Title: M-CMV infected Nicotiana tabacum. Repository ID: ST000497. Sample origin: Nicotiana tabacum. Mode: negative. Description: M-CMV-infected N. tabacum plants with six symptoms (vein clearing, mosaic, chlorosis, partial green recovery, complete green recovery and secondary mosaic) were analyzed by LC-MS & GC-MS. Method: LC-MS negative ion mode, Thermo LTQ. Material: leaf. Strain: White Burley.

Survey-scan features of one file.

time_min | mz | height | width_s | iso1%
2.93 | 620.2 | 1.3e4 | 2 | 40
2.93 | 259.7 | 1.3e4 | 2 | -
2.93 | 282.0 | 1.1e4 | 2 | -
2.93 | 618.2 | 1.1e4 | 2 | 40
2.93 | 600.1 | 7.9e3 | 3 | 17
2.93 | 244.0 | 7.3e3 | 3 | -
2.95 | 269.1 | 2.2e4 | 2 | 28
2.95 | 216.1 | 9.4e3 | 2 | 12
2.96 | 702.3 | 1.9e4 | 2 | 37
2.99 | 681.1 | 1.8e4 | 2 | 36
3.05 | 188.9 | 5.0e4 | 2 | 12
3.05 | 190.9 | 3.3e4 | 2 | 10
3.05 | 215.1 | 1.8e4 | 2 | 12
3.09 | 686.3 | 1.4e4 | 2 | 39
3.09 | 385.2 | 1.3e4 | 3 | 22
3.09 | 702.3 | 1.1e4 | 2 | 42
3.14 | 387.1 | 1.4e4 | 2 | 20
3.17 | 242.1 | 6.2e5 | 2 | 16
3.17 | 244.0 | 5.7e5 | 2 | 10
3.17 | 486.8 | 4.9e4 | 2 | 29
3.17 | 484.8 | 2.9e4 | 2 | 28
3.17 | 486.1 | 1.5e4 | 4 | -
3.17 | 509.0 | 7.8e3 | 2 | 20
3.18 | 488.7 | 2.2e4 | 3 | 24
3.20 | 226.0 | 9.5e3 | 2 | -
3.22 | 229.1 | 1.3e4 | 2 | 17
3.24 | 92.3 | 1.1e4 | 3 | -
3.25 | 698.3 | 2.6e4 | 2 | 39
3.25 | 535.2 | 1.8e4 | 4 | 34
3.32 | 521.1 | 9.1e3 | 2 | 32
3.36 | 821.3 | 1.4e4 | 2 | 46
3.38 | 417.3 | 7.8e3 | 2 | 31
3.39 | 431.1 | 7.5e3 | 2 | 23
3.46 | 449.3 | 1.8e4 | 2 | 26
3.47 | 454.8 | 1.1e4 | 1 | 30
3.47 | 92.3 | 1.1e4 | 6 | -
3.50 | 519.1 | 7.7e3 | 2 | 32
3.55 | 299.2 | 8.6e4 | 2 | 18
3.64 | 228.2 | 7.8e3 | 2 | -
3.65 | 431.4 | 1.4e4 | 2 | 23
3.67 | 821.3 | 1.9e5 | 2 | 42
3.67 | 843.3 | 9.0e3 | 2 | 45
3.71 | 481.3 | 3.0e4 | 2 | 29
3.74 | 341.3 | 2.1e4 | 2 | 17
3.77 | 517.2 | 1.7e4 | 2 | 29
3.77 | 291.2 | 1.2e4 | 2 | 22
3.81 | 325.3 | 8.0e4 | 2 | 20
3.82 | 835.4 | 1.3e5 | 2 | 45
3.82 | 341.2 | 1.6e4 | 2 | 21
3.82 | 401.3 | 8.6e3 | 2 | -
3.83 | 92.3 | 9.4e3 | 3 | -
3.86 | 83.0 | 8.5e3 | 125 | -
3.90 | 805.4 | 2.6e4 | 2 | 46
3.90 | 449.2 | 7.8e3 | 3 | 28
3.95 | 481.2 | 2.5e4 | 3 | 25
3.95 | 413.2 | 1.0e4 | 2 | 20
3.96 | 357.1 | 1.3e4 | 2 | 16
3.99 | 289.1 | 1.8e4 | 4 | 19
3.99 | 289.2 | 1.5e4 | 3 | 22
3.99 | 819.3 | 8.1e3 | 2 | 46
4.03 | 291.2 | 2.0e4 | 2 | 22
4.08 | 242.2 | 6.3e4 | 2 | 14
4.10 | 335.3 | 7.5e3 | 2 | 17
4.15 | 325.3 | 1.2e4 | 5 | -
4.16 | 158.1 | 2.3e6 | 3 | 9
4.16 | 157.3 | 5.0e5 | 2 | -
4.16 | 156.5 | 9.8e4 | 3 | -
4.16 | 92.9 | 6.4e4 | 5 | -
4.16 | 805.4 | 6.2e4 | 2 | 47
4.17 | 327.2 | 1.4e6 | 2 | 20
4.17 | 655.1 | 7.7e4 | 1 | -
4.17 | 349.2 | 1.5e4 | 2 | 31
4.17 | 363.0 | 1.5e4 | 2 | 21
4.17 | 677.3 | 1.2e4 | 4 | 42
4.17 | 365.1 | 7.8e3 | 1 | 18
4.18 | 155.3 | 1.3e4 | 3 | -
4.18 | 411.0 | 8.5e3 | 2 | 34
4.21 | 275.1 | 2.3e4 | 2 | 19
4.22 | 92.3 | 1.5e4 | 7 | -
4.23 | 321.2 | 9.4e3 | 2 | 17
4.25 | 333.2 | 5.0e4 | 2 | 24
4.26 | 273.1 | 7.9e3 | 2 | 22
4.29 | 329.3 | 2.5e4 | 2 | 20
4.40 | 351.3 | 1.1e4 | 2 | 23
4.41 | 329.3 | 6.7e5 | 2 | 19
4.42 | 803.4 | 6.6e4 | 2 | 44
4.44 | 327.2 | 7.3e3 | 2 | 23
4.46 | 329.3 | 3.7e4 | 2 | 21
4.46 | 353.3 | 7.5e3 | 2 | 27
4.51 | 456.4 | 1.1e4 | 4 | 23
4.54 | 311.2 | 2.3e4 | 2 | 21
4.56 | 329.3 | 2.5e4 | 2 | 23
4.56 | 325.3 | 1.4e4 | 2 | 20
4.57 | 349.3 | 2.6e4 | 2 | 22
4.63 | 579.4 | 8.7e3 | 2 | 28
4.67 | 309.2 | 7.8e3 | 3 | 19
4.69 | 699.0 | 7.3e3 | 2 | 38
4.71 | 157.1 | 2.6e4 | 2 | -
4.74 | 333.3 | 2.1e4 | 3 | 24
4.74 | 715.1 | 1.3e4 | 2 | 44
4.76 | 293.1 | 2.7e5 | 2 | 19
4.76 | 377.0 | 1.3e4 | 2 | 24
4.77 | 106.4 | 7.8e3 | 6 | -
4.79 | 331.2 | 7.7e3 | 2 | 27
4.83 | 447.3 | 9.8e3 | 1 | 27
4.86 | 299.2 | 7.4e3 | 2 | 25
4.88 | 88.1 | 8.4e3 | 76 | -
4.89 | 197.1 | 6.0e4 | 2 | 18
4.89 | 483.1 | 1.2e4 | 2 | 35
4.91 | 315.2 | 4.5e4 | 2 | 20
4.92 | 944.8 | 1.7e4 | 3 | -
4.93 | 309.3 | 7.4e4 | 2 | 18
4.94 | 307.2 | 1.2e4 | 2 | -
4.95 | 277.2 | 1.1e4 | 2 | 22
4.95 | 291.2 | 9.4e3 | 2 | -
4.95 | 263.2 | 2.2e4 | 2 | 22
4.95 | 92.3 | 1.2e4 | 8 | -
4.97 | 265.2 | 3.6e4 | 2 | 18
4.99 | 190.2 | 9.3e5 | 2 | 11
4.99 | 189.2 | 1.9e5 | 2 | -
4.99 | 311.3 | 5.8e4 | 3 | 18
4.99 | 188.3 | 2.2e4 | 2 | -
4.99 | 226.2 | 1.3e4 | 2 | -
5.00 | 291.2 | 6.0e4 | 2 | 21
5.00 | 323.3 | 2.5e4 | 1 | 19
5.00 | 699.2 | 8.1e3 | 4 | 61
5.01 | 171.1 | 1.7e4 | 2 | -
5.02 | 333.3 | 1.8e4 | 2 | 31
5.02 | 309.2 | 3.0e4 | 2 | -
5.03 | 505.5 | 8.3e3 | 3 | 30
5.04 | 315.3 | 2.4e4 | 2 | 22
5.04 | 428.8 | 1.7e4 | 1 | 13
5.04 | 292.1 | 1.3e4 | 2 | -
5.05 | 365.3 | 4.0e4 | 1 | 26
5.05 | 313.4 | 1.9e4 | 2 | -
5.05 | 337.2 | 1.3e4 | 3 | 26
5.05 | 491.4 | 8.6e3 | 2 | 34
5.05 | 307.3 | 7.4e3 | 2 | 21
5.05 | 250.3 | 7.4e3 | 2 | -
5.06 | 277.2 | 1.5e4 | 2 | -
5.06 | 317.3 | 1.6e4 | 2 | -
5.09 | 447.3 | 3.1e4 | 1 | 22
5.09 | 483.1 | 7.8e3 | 2 | 28
5.10 | 437.4 | 8.0e3 | 2 | 18
5.10 | 112.0 | 4.4e4 | 135 | -
5.10 | 315.3 | 3.1e4 | 2 | 20
5.10 | 335.4 | 2.9e4 | 2 | 24
5.10 | 317.4 | 1.3e4 | 2 | -
5.10 | 309.3 | 1.0e4 | 2 | -
5.11 | 365.2 | 4.2e4 | 1 | 25
5.12 | 367.3 | 1.4e4 | 2 | 20
5.13 | 291.3 | 2.2e5 | 1 | 19
5.13 | 292.3 | 4.4e4 | 4 | -
5.13 | 194.1 | 1.1e4 | 2 | 22
5.13 | 293.3 | 3.6e5 | 2 | 18
5.13 | 313.3 | 5.9e4 | 2 | 22
5.13 | 323.3 | 7.7e3 | 2 | -
5.14 | 619.1 | 7.9e3 | 2 | 33
5.15 | 185.1 | 2.1e4 | 16 | -
5.15 | 277.2 | 1.2e4 | 2 | 17
5.16 | 607.2 | 6.4e4 | 2 | 29
5.16 | 317.4 | 1.2e4 | 2 | -
5.19 | 381.3 | 1.0e4 | 4 | -
5.20 | 315.3 | 2.7e4 | 3 | 33
5.20 | 263.3 | 1.8e4 | 3 | -
5.20 | 593.2 | 1.1e4 | 2 | -
5.21 | 321.2 | 3.8e4 | 2 | 25
5.21 | 635.2 | 7.9e3 | 4 | 40
5.21 | 295.3 | 1.7e5 | 2 | 21
5.21 | 293.3 | 1.2e5 | 2 | 19
5.21 | 456.8 | 4.8e4 | 3 | 20
5.21 | 412.9 | 2.0e4 | 2 | 30
5.21 | 633.2 | 1.7e4 | 3 | 35
5.21 | 579.1 | 1.4e4 | 2 | 26
5.21 | 456.1 | 1.1e4 | 2 | -
5.21 | 775.5 | 9.1e3 | 2 | 34
5.22 | 383.3 | 4.2e4 | 1 | 23
5.22 | 365.3 | 1.9e4 | 2 | 29
5.22 | 277.4 | 9.7e3 | 2 | -
5.23 | 319.3 | 1.5e4 | 2 | 32
5.23 | 649.1 | 1.4e4 | 2 | 34
5.24 | 817.7 | 2.2e4 | 14 | -
5.24 | 92.3 | 1.4e4 | 13 | -
5.24 | 106.3 | 7.4e3 | 9 | -
5.24 | 621.2 | 3.0e5 | 2 | 29
5.24 | 222.4 | 1.7e4 | 2 | 20
5.24 | 551.3 | 7.7e3 | 2 | 20
5.25 | 699.2 | 2.6e4 | 1 | 36
5.26 | 315.3 | 1.5e5 | 2 | 21
5.26 | 199.2 | 1.4e5 | 2 | 14
5.26 | 323.2 | 8.7e3 | 2 | 28
5.27 | 385.3 | 2.7e4 | 2 | 22
5.27 | 295.4 | 2.6e4 | 3 | -
5.28 | 815.6 | 8.6e4 | 13 | 49
5.29 | 277.3 | 6.0e4 | 2 | 18
5.29 | 593.1 | 3.3e4 | 2 | 24
5.29 | 579.1 | 1.6e4 | 2 | 29
5.29 | 338.5 | 1.4e4 | 3 | -
5.29 | 307.3 | 9.0e3 | 2 | 26
5.29 | 285.3 | 7.7e3 | 2 | -
5.29 | 249.2 | 1.9e5 | 1 | 19
5.29 | 663.1 | 3.1e4 | 2 | 31
5.30 | 265.2 | 2.0e5 | 2 | 16
5.30 | 297.3 | 8.8e4 | 3 | 19
5.30 | 327.0 | 5.8e4 | 2 | 18
5.30 | 299.4 | 4.0e4 | 2 | 19
5.30 | 900.9 | 3.7e4 | 2 | 34
5.30 | 359.0 | 2.7e4 | 2 | 13
5.30 | 365.4 | 1.1e4 | 2 | 23
5.30 | 326.3 | 9.6e3 | 3 | -
5.30 | 596.5 | 8.0e3 | 3 | -
5.30 | 349.2 | 7.6e3 | 2 | 21
5.31 | 635.3 | 3.5e5 | 2 | 32
5.31 | 321.3 | 2.3e4 | 2 | 22
5.31 | 933.0 | 1.3e4 | 2 | -
5.32 | 634.7 | 4.7e4 | 3 | -
5.32 | 551.3 | 9.4e3 | 3 | -
5.32 | 238.3 | 1.1e4 | 3 | -
5.32 | 291.3 | 7.6e3 | 4 | -
5.33 | 213.2 | 1.6e7 | 2 | 14
5.33 | 429.0 | 6.1e4 | 3 | -
5.33 | 259.1 | 1.9e4 | 2 | -
5.33 | 272.9 | 1.3e4 | 2 | -
5.33 | 659.2 | 1.3e4 | 3 | -
5.33 | 164.1 | 1.1e4 | 60 | -
5.33 | 180.1 | 8.1e3 | 34 | -
5.34 | 793.6 | 6.8e4 | 13 | 51
5.34 | 913.4 | 5.7e4 | 9 | 53
5.34 | 372.5 | 1.4e4 | 4 | -
5.34 | 513.2 | 1.2e4 | 3 | -
5.34 | 818.7 | 1.1e4 | 13 | -
5.34 | 400.5 | 1.1e4 | 2 | -
5.34 | 318.5 | 8.9e3 | 6 | -
5.34 | 299.3 | 4.5e5 | 2 | 22
5.34 | 293.2 | 3.9e4 | 2 | 20
5.34 | 317.2 | 2.2e4 | 2 | -
5.34 | 151.1 | 1.7e4 | 92 | -
5.34 | 360.6 | 1.0e4 | 3 | -
5.35 | 102.0 | 1.6e4 | 117 | -
5.35 | 578.5 | 9.9e3 | 3 | 39
5.35 | 114.0 | 9.2e3 | 102 | -
5.36 | 593.3 | 5.3e4 | 2 | 29
5.36 | 677.1 | 4.7e4 | 2 | 30
5.36 | 311.3 | 1.9e5 | 2 | 19
5.36 | 372.9 | 8.5e4 | 2 | 14
5.36 | 309.4 | 3.2e4 | 2 | -
5.36 | 642.8 | 1.3e4 | 2 | 43
5.37 | 577.5 | 3.0e4 | 3 | -
5.37 | 251.2 | 1.9e4 | 1 | -
5.37 | 373.8 | 1.7e4 | 4 | -
5.37 | 235.2 | 1.6e4 | 2 | -
5.37 | 613.5 | 1.1e4 | 3 | -
5.37 | 395.1 | 9.1e3 | 2 | -
5.37 | 315.3 | 7.5e3 | 2 | -
5.38 | 935.1 | 1.1e4 | 2 | -
5.38 | 269.3 | 9.9e3 | 2 | -
5.38 | 518.4 | 7.9e3 | 3 | -
5.39 | 795.7 | 1.2e4 | 13 | -
5.39 | 321.4 | 1.0e4 | 2 | -
5.39 | 594.4 | 8.1e3 | 1 | -
5.39 | 254.4 | 4.3e6 | 2 | 18
5.39 | 253.6 | 1.7e6 | 1 | -
5.39 | 508.4 | 6.8e4 | 2 | -
5.39 | 431.3 | 3.1e4 | 4 | 27
5.39 | 353.3 | 2.8e4 | 2 | -
5.39 | 511.5 | 7.9e3 | 2 | -
5.40 | 505.3 | 7.4e4 | 2 | 31
5.40 | 915.5 | 1.1e4 | 10 | 27
5.41 | 227.3 | 2.0e5 | 2 | 16
5.41 | 655.6 | 1.7e4 | 2 | -
5.41 | 634.9 | 1.7e4 | 2 | -
5.41 | 653.5 | 1.6e4 | 2 | 47
5.42 | 397.4 | 1.4e4 | 2 | 25
5.42 | 295.4 | 1.3e4 | 2 | 28
5.42 | 277.3 | 9.1e5 | 1 | 19
5.42 | 221.3 | 1.2e4 | 2 | -
5.43 | 325.3 | 3.1e5 | 2 | 22
5.43 | 595.4 | 2.6e4 | 2 | 27
5.43 | 669.6 | 2.4e4 | 3 | -
5.43 | 656.8 | 2.2e4 | 3 | 47
5.43 | 670.7 | 1.7e4 | 3 | 34
5.43 | 520.4 | 1.0e4 | 2 | 30
5.43 | 409.1 | 9.4e3 | 2 | 34
5.43 | 395.3 | 8.6e3 | 2 | -
5.43 | 640.6 | 7.7e3 | 2 | -
5.43 | 386.9 | 8.7e4 | 2 | 25
5.43 | 663.1 | 8.3e3 | 2 | -
5.43 | 770.6 | 7.6e3 | 2 | -
5.43 | 385.5 | 7.5e3 | 4 | -
5.44 | 293.3 | 5.1e4 | 2 | 17
5.44 | 507.4 | 2.2e4 | 2 | -
5.44 | 354.8 | 1.3e4 | 2 | -
5.44 | 673.3 | 1.2e4 | 3 | -
5.44 | 411.4 | 1.1e4 | 2 | 33
5.44 | 579.5 | 7.5e3 | 2 | -
5.46 | 301.4 | 2.9e5 | 2 | 21
5.46 | 485.3 | 2.8e4 | 2 | 25
5.46 | 459.5 | 2.0e4 | 3 | -
5.46 | 244.3 | 1.3e4 | 3 | 19
5.46 | 242.3 | 1.5e4 | 4 | -
5.46 | 157.2 | 1.1e4 | 4 | -
5.46 | 262.4 | 7.8e3 | 3 | -
5.47 | 433.4 | 6.2e4 | 3 | 23
5.47 | 271.3 | 6.1e4 | 2 | 20
5.47 | 270.5 | 1.6e4 | 2 | -
5.47 | 653.7 | 1.4e4 | 3 | -
5.47 | 269.4 | 1.4e4 | 7 | -
5.47 | 379.5 | 1.0e4 | 3 | -
5.47 | 455.3 | 7.7e3 | 2 | -
5.47 | 516.8 | 7.4e3 | 2 | -
5.48 | 507.5 | 3.3e4 | 2 | 34
5.48 | 297.3 | 1.2e4 | 2 | 25
5.49 | 481.5 | 1.4e5 | 2 | 31
5.49 | 241.3 | 5.4e4 | 2 | -
5.49 | 555.5 | 2.5e4 | 2 | -
5.49 | 926.6 | 8.5e3 | 7 | 45
5.49 | 697.7 | 7.6e3 | 3 | -
5.49 | 935.4 | 1.1e5 | 6 | 54
5.50 | 279.3 | 6.4e5 | 2 | 18
5.50 | 339.3 | 1.3e5 | 2 | 20
5.50 | 400.9 | 3.9e4 | 2 | 26
5.50 | 774.6 | 1.2e4 | 5 | -
5.50 | 394.2 | 1.1e4 | 2 | -
5.51 | 483.4 | 9.2e4 | 2 | 25
5.51 | 776.4 | 1.6e4 | 9 | -
5.51 | 392.6 | 1.2e4 | 11 | -
5.51 | 291.3 | 1.0e4 | 2 | -
5.51 | 675.4 | 1.6e5 | 2 | 37
5.51 | 253.3 | 9.7e4 | 2 | -
5.51 | 925.6 | 1.7e4 | 20 | -
5.51 | 337.4 | 1.5e4 | 2 | -
5.51 | 495.4 | 8.5e3 | 2 | -
5.51 | 394.8 | 7.9e3 | 6 | -
5.52 | 205.3 | 6.9e4 | 2 | 15
5.52 | 674.8 | 7.6e3 | 4 | -
5.53 | 485.5 | 9.9e3 | 2 | 34
5.53 | 305.3 | 5.7e5 | 2 | 19
5.53 | 331.4 | 3.1e5 | 23 | 26
5.53 | 712.6 | 2.1e5 | 5 | 40
5.53 | 571.4 | 3.8e4 | 2 | 34
5.53 | 745.6 | 3.1e4 | 7 | 55
5.53 | 775.3 | 2.7e4 | 10 | -
5.53 | 691.5 | 1.5e4 | 4 | 37
5.53 | 373.4 | 1.3e4 | 3 | 33
5.53 | 734.7 | 1.2e4 | 3 | 37
5.53 | 748.6 | 1.2e4 | 7 | 62
5.53 | 611.1 | 1.2e4 | 2 | -
5.54 | 267.4 | 1.3e4 | 3 | 23
5.54 | 316.9 | 1.1e4 | 2 | -
5.54 | 941.6 | 9.5e3 | 14 | 58
5.54 | 129.0 | 9.5e3 | 64 | -
5.55 | 483.4 | 1.1e5 | 2 | 24
5.55 | 461.4 | 5.0e4 | 2 | 27
5.55 | 409.4 | 3.2e4 | 2 | 21
5.55 | 489.4 | 2.4e4 | 2 | -
5.55 | 645.7 | 2.0e4 | 8 | -
5.55 | 381.4 | 1.3e4 | 2 | 22
5.55 | 633.1 | 9.1e3 | 11 | -
5.55 | 675.4 | 1.5e5 | 2 | 32
5.55 | 286.6 | 1.0e5 | 2 | 17
5.55 | 285.6 | 3.0e4 | 2 | -
5.55 | 697.5 | 1.1e4 | 6 | -
5.56 | 922.9 | 9.5e3 | 15 | -
5.57 | 301.2 | 3.1e4 | 2 | 21
5.57 | 255.3 | 2.8e6 | 2 | 17
5.57 | 473.5 | 5.7e5 | 2 | 25
5.57 | 534.8 | 1.6e5 | 2 | 24
5.57 | 511.1 | 8.9e4 | 1 | -
5.57 | 396.3 | 2.1e4 | 2 | -
5.57 | 510.5 | 2.1e4 | 2 | -
5.57 | 106.8 | 1.9e4 | 34 | -
5.57 | 805.0 | 1.1e4 | 3 | -
5.57 | 818.5 | 9.5e3 | 3 | -
5.57 | 601.1 | 8.7e3 | 2 | 35
5.57 | 701.2 | 7.8e3 | 2 | -
5.58 | 509.5 | 2.4e4 | 2 | -
5.58 | 147.0 | 1.6e4 | 128 | -
5.58 | 841.7 | 1.4e4 | 4 | 43
5.58 | 917.9 | 1.0e4 | 2 | -
5.58 | 435.5 | 9.6e3 | 2 | 21
5.58 | 804.5 | 7.4e3 | 2 | -
5.59 | 513.3 | 5.1e4 | 2 | 27
5.59 | 495.5 | 1.0e4 | 3 | -
5.60 | 831.6 | 1.2e5 | 5 | 50
5.60 | 476.5 | 1.1e4 | 2 | -
5.60 | 423.5 | 8.2e3 | 2 | 25
5.62 | 281.4 | 7.2e5 | 2 | 20
5.62 | 562.8 | 1.6e4 | 2 | 39
5.62 | 392.6 | 7.9e3 | 3 | -
5.62 | 627.1 | 7.4e3 | 2 | 45
5.62 | 833.7 | 2.6e4 | 10 | 46
5.62 | 677.4 | 1.6e4 | 2 | -
5.62 | 373.0 | 9.0e3 | 7 | -
5.63 | 437.5 | 3.3e4 | 2 | 21
5.63 | 405.5 | 1.7e4 | 37 | -
5.63 | 707.6 | 1.1e4 | 4 | 63
5.64 | 269.4 | 3.9e4 | 2 | -
5.64 | 94.9 | 1.8e4 | 74 | -
5.65 | 305.3 | 3.6e4 | 2 | -
5.65 | 348.6 | 2.2e4 | 3 | -
